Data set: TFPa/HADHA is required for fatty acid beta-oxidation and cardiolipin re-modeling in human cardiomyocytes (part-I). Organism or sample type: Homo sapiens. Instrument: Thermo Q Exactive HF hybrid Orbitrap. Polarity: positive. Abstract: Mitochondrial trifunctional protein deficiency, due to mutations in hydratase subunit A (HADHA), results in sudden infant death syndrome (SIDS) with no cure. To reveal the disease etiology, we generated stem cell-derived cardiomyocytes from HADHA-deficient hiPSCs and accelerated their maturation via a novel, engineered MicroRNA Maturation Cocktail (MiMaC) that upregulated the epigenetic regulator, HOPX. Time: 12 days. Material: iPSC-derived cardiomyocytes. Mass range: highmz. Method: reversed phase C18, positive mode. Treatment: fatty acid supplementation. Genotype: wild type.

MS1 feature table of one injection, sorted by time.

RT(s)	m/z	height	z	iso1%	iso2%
304	1916.853	9.5e4	-	-	-
304	1554.590	3.2e5	1	69	-
304	1947.371	3.0e5	2	122	-
304	1532.360	2.9e5	1	100	53
304	1926.872	2.7e5	1	46	-
304	1553.608	2.6e5	-	-	-
304	1926.354	2.4e5	1	67	-
304	1560.591	2.2e5	-	-	-
304	1959.349	1.6e5	2	123	-
304	1954.358	1.6e5	2	142	-
304	1307.817	1.5e5	1	81	-
304	1550.576	1.5e5	1	125	-
304	1585.599	1.4e5	-	-	-
304	1901.849	9.8e4	-	-	-
305	1951.858	2.1e5	-	-	-
305	1957.882	2.0e5	-	-	-
305	1964.888	1.8e5	1	58	-
305	1952.370	1.7e5	-	-	-
305	1922.861	1.7e5	1	75	94
305	1921.351	1.6e5	1	162	-
305	1539.603	1.5e5	-	-	-
305	1910.359	1.3e5	1	96	99
305	1940.369	1.3e5	-	-	-
305	1530.576	1.1e5	-	-	-
305	1577.613	2.4e5	1	81	-
305	1583.601	2.4e5	-	-	-
305	1945.380	2.4e5	-	-	-
305	1945.893	2.0e5	-	-	-
305	1964.381	2.0e5	1	58	90
305	1942.368	2.0e5	-	-	-
305	1930.361	1.9e5	-	-	-
305	1569.395	1.6e5	-	-	-
305	1582.630	1.5e5	-	-	-
305	1976.375	1.5e5	-	-	-
305	1967.863	1.5e5	-	-	-
305	1975.882	1.4e5	-	-	-
305	1982.351	1.3e5	1	90	-
305	1961.857	1.2e5	1	97	-
305	1986.360	1.1e5	-	-	-
305	1971.367	1.0e5	2	130	-
305	1462.065	9.7e4	-	-	-
305	1494.081	8.8e4	1	43	-
305	1454.016	8.2e4	-	-	-
306	1432.036	3.4e5	1	94	43
306	1537.053	1.7e5	1	96	-
306	1968.377	1.5e5	-	-	-
306	1586.602	1.4e5	-	-	-
306	1589.595	1.4e5	-	-	-
306	1981.877	1.4e5	1	72	85
306	1977.341	1.2e5	-	-	-
306	1969.885	1.2e5	1	135	104
306	1545.059	1.2e5	-	-	-
306	1598.601	1.1e5	-	-	-
306	1593.611	1.1e5	-	-	-
306	1994.871	1.0e5	-	-	-
306	1596.604	9.7e4	-	-	-
306	1547.603	5.2e4	-	-	-
306	1230.317	4.2e4	-	-	-
306	1626.072	2.6e5	1	86	-
306	1464.038	2.1e5	1	112	63
306	1639.114	1.6e5	-	-	-
306	1496.063	1.1e5	-	-	-
306	1977.879	1.1e5	1	126	-
306	1634.097	1.0e5	-	-	-
306	1608.601	9.4e4	1	100	-
306	1620.596	9.1e4	1	128	-
306	1521.095	5.0e4	-	-	-
306	1680.131	4.8e4	-	-	-
307	1538.143	3.5e5	1	98	-
307	1612.097	3.3e5	-	-	-
307	1703.134	2.4e5	1	104	73
307	1610.089	2.4e5	-	-	-
307	1642.097	1.8e5	1	104	101
307	1614.127	1.6e5	-	-	-
307	1866.264	1.5e5	1	108	73
307	1982.380	1.5e5	1	75	-
307	1602.584	1.3e5	-	-	-
307	1974.373	1.2e5	-	-	-
307	1980.371	1.1e5	-	-	-
307	1993.363	1.1e5	1	116	109
307	1633.591	1.1e5	-	-	-
307	1998.366	9.7e4	-	-	-
307	1689.139	9.4e4	-	-	-
307	1729.142	9.0e4	-	-	-
307	1640.585	8.9e4	-	-	-
307	1218.798	7.8e4	-	-	-
307	1631.583	6.5e4	-	-	-
307	1650.092	3.6e5	1	112	-
307	1458.053	2.2e5	1	96	-
307	1231.764	2.1e5	1	90	38
307	1674.083	1.4e5	1	89	-
307	1228.325	8.0e4	-	-	-
308	1491.061	2.1e5	1	59	-
308	1672.068	1.3e5	1	108	-
308	1635.090	1.2e5	1	101	104
308	1661.102	8.2e4	1	106	-
308	1206.356	4.9e4	2	185	-
308	1244.318	4.6e4	-	-	-
309	1635.600	7.0e4	2	170	-
309	1660.078	6.4e4	-	-	-
309	1588.085	2.5e5	1	118	91
309	1646.127	1.9e5	1	113	72
309	1590.170	1.5e5	-	-	-
309	1984.379	1.2e5	1	92	90
309	1976.880	1.1e5	-	-	-
309	1975.393	1.1e5	-	-	-
309	1989.887	1.0e5	-	-	-
309	1668.107	1.0e5	1	88	-
309	1612.596	1.0e5	1	102	84
309	1992.364	8.7e4	-	-	-
309	1619.581	8.1e4	-	-	-
309	1970.394	6.7e4	-	-	-
309	1659.095	6.6e4	-	-	-
309	1947.391	6.2e4	-	-	-
309	1999.386	5.9e4	-	-	-
309	1237.325	5.6e4	-	-	-
309	1644.599	5.1e4	-	-	-
309	1489.064	5.1e4	-	-	-
309	1672.581	4.3e4	2	317	-
310	1507.057	3.4e5	-	-	-
310	1516.080	2.9e5	1	108	-
310	1610.180	2.7e5	1	95	-
310	1591.602	1.5e5	-	-	-
310	1258.796	1.3e5	1	59	-
310	1948.880	1.1e5	1	102	-
310	1569.622	1.0e5	-	-	-
310	1961.376	1.0e5	1	71	-
310	1996.867	1.0e5	1	112	-
310	1977.394	9.7e4	-	-	-
310	1989.399	9.7e4	-	-	-
310	1600.602	8.8e4	-	-	-
310	1628.601	8.5e4	-	-	-
310	1612.612	7.8e4	1	133	110
310	1993.867	7.4e4	1	139	-
310	1936.877	7.1e4	-	-	-
310	1923.868	6.9e4	-	-	-
310	1966.883	6.7e4	-	-	-
310	1600.047	1.2e5	1	157	-
310	1279.784	1.2e5	1	86	42
310	1996.369	1.2e5	-	-	-
310	1974.877	1.1e5	-	-	-
310	1973.383	9.9e4	-	-	-
310	1952.391	8.7e4	2	119	-
310	1940.404	8.6e4	1	121	97
310	1571.073	8.3e4	-	-	-
310	1661.079	8.0e4	1	109	-
310	1927.379	7.6e4	2	125	-
310	1618.598	7.3e4	2	127	-
310	1220.835	7.1e4	2	123	-
310	1570.645	1.7e5	-	-	-
310	1986.885	1.6e5	1	80	-
310	1950.389	1.5e5	-	-	-
310	1962.891	1.4e5	1	111	-
310	1567.639	1.4e5	-	-	-
310	1973.406	1.3e5	-	-	-
310	1553.621	1.3e5	1	84	-
310	1960.877	1.2e5	-	-	-
310	1953.909	1.2e5	1	81	58
310	1581.617	1.1e5	-	-	-
310	1938.385	1.1e5	-	-	-
310	1971.386	1.1e5	-	-	-
310	1587.618	1.0e5	-	-	-
310	1929.903	1.0e5	1	81	-
310	1560.400	1.0e5	-	-	-
310	1940.900	9.9e4	1	152	-
310	1638.607	8.8e4	-	-	-
310	1213.318	8.7e4	-	-	-
310	1583.638	8.2e4	-	-	-
310	1915.879	7.9e4	-	-	-
310	1915.372	7.2e4	1	112	-
310	1955.402	6.7e4	-	-	-
310	1671.104	6.3e4	-	-	-
310	1944.384	6.2e4	-	-	-
310	1979.373	6.2e4	-	-	-
310	1225.344	5.4e4	-	-	-
311	1557.632	2.2e5	1	71	-
311	1579.632	1.5e5	-	-	-
311	1544.613	1.3e5	1	137	-
311	1592.615	1.3e5	1	98	73
311	1581.642	1.3e5	-	-	-
311	1963.390	1.3e5	2	125	-
311	1604.619	1.2e5	1	79	50
311	1589.620	1.2e5	-	-	-
311	1532.614	1.1e5	1	69	-
311	1959.369	9.6e4	-	-	-
311	1541.608	8.1e4	-	-	-
311	1560.601	7.6e4	1	114	-
311	1622.606	6.0e4	1	109	-
311	1229.331	5.5e4	-	-	-
311	1591.104	2.0e5	-	-	-
311	1574.632	9.3e4	-	-	-
311	1560.649	8.0e4	-	-	-
311	1595.620	6.8e4	-	-	-
311	1232.325	6.7e4	2	118	-
311	1996.889	6.4e4	1	140	99
311	1218.333	5.8e4	-	-	-
311	1240.821	4.9e4	-	-	-
311	1617.117	1.9e5	1	80	48
311	1536.396	1.4e5	1	86	-
311	1566.634	1.3e5	-	-	-
